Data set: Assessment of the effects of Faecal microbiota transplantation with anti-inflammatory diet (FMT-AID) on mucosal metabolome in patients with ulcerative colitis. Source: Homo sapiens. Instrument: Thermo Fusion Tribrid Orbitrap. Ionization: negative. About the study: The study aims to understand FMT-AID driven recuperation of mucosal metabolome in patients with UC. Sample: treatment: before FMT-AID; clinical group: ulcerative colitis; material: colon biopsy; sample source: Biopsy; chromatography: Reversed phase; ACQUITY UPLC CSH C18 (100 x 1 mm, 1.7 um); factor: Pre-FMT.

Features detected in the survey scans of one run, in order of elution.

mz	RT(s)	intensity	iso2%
443.9932	324	1.7e4	-
461.9981	324	1.6e4	-
197.0431	324	9.9e3	-
139.0148	324	7.1e3	-
602.2797	326	1.9e4	-
572.2689	326	1.3e4	-
153.0305	326	9.4e3	-
160.0403	326	8.3e3	-
199.0070	326	5.9e3	-
464.2154	328	3.9e4	-
583.3605	328	2.6e4	-
303.1716	328	2.0e4	-
387.1888	328	9.6e3	-
295.1277	328	9.4e3	-
171.9863	328	8.1e3	-
199.0877	328	7.7e3	-
162.0196	328	6.8e3	-
155.0713	328	6.5e3	-
145.9416	328	6.4e3	-
468.3194	330	2.2e4	-
513.3408	330	2.1e4	-
497.1892	330	1.9e4	-
629.0739	330	1.2e4	-
345.0527	330	1.2e4	-
173.5394	330	1.2e4	-
219.9313	330	9.4e3	-
513.2680	330	8.2e3	-
103.9201	330	6.9e3	-
68.9955	330	6.8e3	-
341.1833	330	6.2e3	-
541.2995	332	8.0e4	-
400.1980	332	5.2e4	-
257.9844	332	5.2e4	-
227.1402	332	4.9e4	-
667.0926	332	4.3e4	-
230.9654	332	3.7e4	-
732.2885	332	2.8e4	-
91.0009	332	2.3e4	-
227.1038	332	2.2e4	-
291.0447	332	2.0e4	-
259.0759	332	1.9e4	-
189.0769	332	1.2e4	-
366.1308	332	1.2e4	-
337.0866	332	1.1e4	-
328.1880	332	1.1e4	-
399.2364	332	1.0e4	-
359.8712	332	1.0e4	-
286.9085	332	9.5e3	-
214.0487	332	8.3e3	-
403.8786	332	7.2e3	-
197.9632	332	5.5e3	-
91.0128	333	4.5e4	-
699.3801	333	3.0e4	-
302.1360	333	2.5e4	-
544.2263	333	1.6e4	-
393.1417	333	1.5e4	-
125.0243	333	1.3e4	-
293.1145	333	1.1e4	-
91.0991	333	6.1e3	-
208.0616	335	6.4e4	-
219.0511	335	5.5e4	-
342.0880	335	4.8e4	-
279.0988	335	2.7e4	-
249.0382	335	2.3e4	-
167.0461	335	2.0e4	-
219.0875	335	1.5e4	-
295.1400	335	1.5e4	-
442.2309	335	1.1e4	-
277.8769	335	8.2e3	-
208.9316	335	6.8e3	-
325.9013	335	5.3e3	-
628.0704	337	4.9e4	-
289.8856	337	1.9e4	-
516.2425	337	1.0e4	-
240.9030	337	8.3e3	-
315.0852	337	7.3e3	-
161.0818	339	4.0e4	-
148.0436	339	2.6e4	-
184.0615	339	1.7e4	-
99.0450	339	1.6e4	-
160.0437	339	1.2e4	-
200.0023	339	1.1e4	-
174.9605	339	9.2e3	-
275.0321	340	8.1e4	-
142.0508	340	4.5e4	-
428.2881	340	4.2e4	-
320.0125	340	2.7e4	-
326.0295	340	2.6e4	-
289.9798	340	1.6e4	-
388.0000	340	1.4e4	-
248.0131	340	1.3e4	-
191.0542	340	1.3e4	-
233.9470	340	9.4e3	-
215.0925	340	8.2e3	-
217.0718	340	7.6e3	-
153.0556	340	6.8e3	-
200.0565	340	6.0e3	-
192.0302	342	2.9e4	-
188.0928	342	2.2e4	-
518.2105	342	1.7e4	-
